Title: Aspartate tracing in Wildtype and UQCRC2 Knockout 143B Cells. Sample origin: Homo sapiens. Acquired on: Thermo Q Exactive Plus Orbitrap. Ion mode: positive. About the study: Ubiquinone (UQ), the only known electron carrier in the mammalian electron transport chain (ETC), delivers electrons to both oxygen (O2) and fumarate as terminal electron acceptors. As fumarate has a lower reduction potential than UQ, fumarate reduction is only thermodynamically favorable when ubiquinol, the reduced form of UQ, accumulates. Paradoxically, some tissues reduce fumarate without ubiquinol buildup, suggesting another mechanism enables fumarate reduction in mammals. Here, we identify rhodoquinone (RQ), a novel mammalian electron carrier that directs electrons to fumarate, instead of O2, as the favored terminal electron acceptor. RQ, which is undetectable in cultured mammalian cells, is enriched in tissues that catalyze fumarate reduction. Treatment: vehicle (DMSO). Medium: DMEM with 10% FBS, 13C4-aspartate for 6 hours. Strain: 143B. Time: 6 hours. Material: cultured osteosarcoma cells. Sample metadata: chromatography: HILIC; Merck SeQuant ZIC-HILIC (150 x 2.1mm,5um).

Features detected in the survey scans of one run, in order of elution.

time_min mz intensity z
7.09 415.138 7.9e4 -
7.09 156.050 5.6e4 -
7.09 171.156 5.4e4 -
7.09 232.190 4.3e4 -
7.09 90.018 4.3e4 -
7.09 612.181 4.2e4 -
7.09 247.074 3.9e4 -
7.09 163.123 3.8e4 -
7.09 285.069 3.7e4 -
7.09 164.136 3.2e4 -
7.09 429.278 3.1e4 -
7.12 284.170 6.8e4 -
7.12 212.109 6.5e4 -
7.12 165.102 3.8e4 -
7.14 115.123 1.4e5 -
7.14 286.103 1.3e5 -
7.14 244.043 9.4e4 -
7.14 179.091 8.4e4 -
7.14 115.087 6.5e4 -
7.14 88.079 6.4e4 -
7.14 176.143 5.8e4 -
7.14 371.112 5.0e4 -
7.14 146.092 4.6e4 -
7.14 270.214 4.5e4 -
7.14 103.039 4.5e4 -
7.14 127.123 4.2e4 -
7.14 121.101 4.1e4 -
7.14 204.123 3.8e4 -
7.17 385.128 1.8e5 -
7.17 194.154 4.5e4 -
7.17 248.027 4.5e4 -
7.17 206.190 4.0e4 -
7.17 224.058 3.8e4 -
7.17 139.086 3.2e4 -
7.19 274.057 4.8e4 -
7.19 393.297 4.6e4 -
7.19 121.028 4.4e4 -
7.19 141.102 4.0e4 -
7.19 151.112 3.9e4 -
7.19 214.159 3.9e4 -
7.19 215.128 3.8e4 -
7.19 122.097 3.7e4 -
7.19 252.144 3.4e4 -
7.19 129.070 3.2e4 -
7.22 213.123 1.1e5 -
7.22 74.095 6.6e4 -
7.22 134.060 3.6e4 -
7.22 184.133 3.6e4 -
7.22 832.237 2.8e4 -
7.24 115.964 2.4e5 -
7.24 152.100 6.3e4 -
7.24 128.143 5.5e4 -
7.24 105.954 4.1e4 -
7.24 185.128 4.0e4 -
7.24 458.383 4.0e4 -
7.24 213.184 3.9e4 -
7.24 206.154 3.2e4 -
7.26 274.187 1.1e5 -
7.26 117.960 1.0e5 -
7.26 212.033 5.6e4 -
7.26 271.226 5.1e4 -
7.26 223.169 5.1e4 -
7.26 295.226 3.8e4 -
7.26 148.076 3.6e4 -
7.26 227.128 3.6e4 -
7.26 201.112 2.7e4 -
7.29 82.014 2.7e5 -
7.29 402.144 1.7e5 1
7.29 112.076 7.4e4 -
7.29 236.150 7.4e4 -
7.29 116.962 7.0e4 -
7.29 137.071 5.0e4 -
7.29 249.108 3.7e4 -
7.29 98.060 3.5e4 -
7.29 309.041 2.7e4 -
7.31 124.041 1.2e5 -
7.31 176.092 1.1e5 -
7.31 248.124 7.8e4 -
7.31 197.090 7.3e4 -
7.31 181.031 5.7e4 -
7.31 147.055 3.6e4 -
7.31 384.179 3.1e4 -
7.31 111.081 2.8e4 -
7.31 74.024 2.8e4 -
7.34 244.129 1.9e5 -
7.34 417.376 1.4e5 -
7.34 158.986 1.2e5 -
7.34 171.157 6.0e4 -
7.34 212.112 3.9e4 -
7.34 210.017 3.4e4 -
7.34 126.066 3.2e4 -
7.34 270.148 3.2e4 -
7.36 149.026 1.8e5 -
7.36 188.035 1.5e5 -
7.36 247.129 1.0e5 -
7.36 144.065 5.4e4 -
7.36 235.092 4.3e4 -
7.36 101.071 2.5e4 -
7.39 324.216 6.8e4 -
7.39 246.181 4.0e4 -
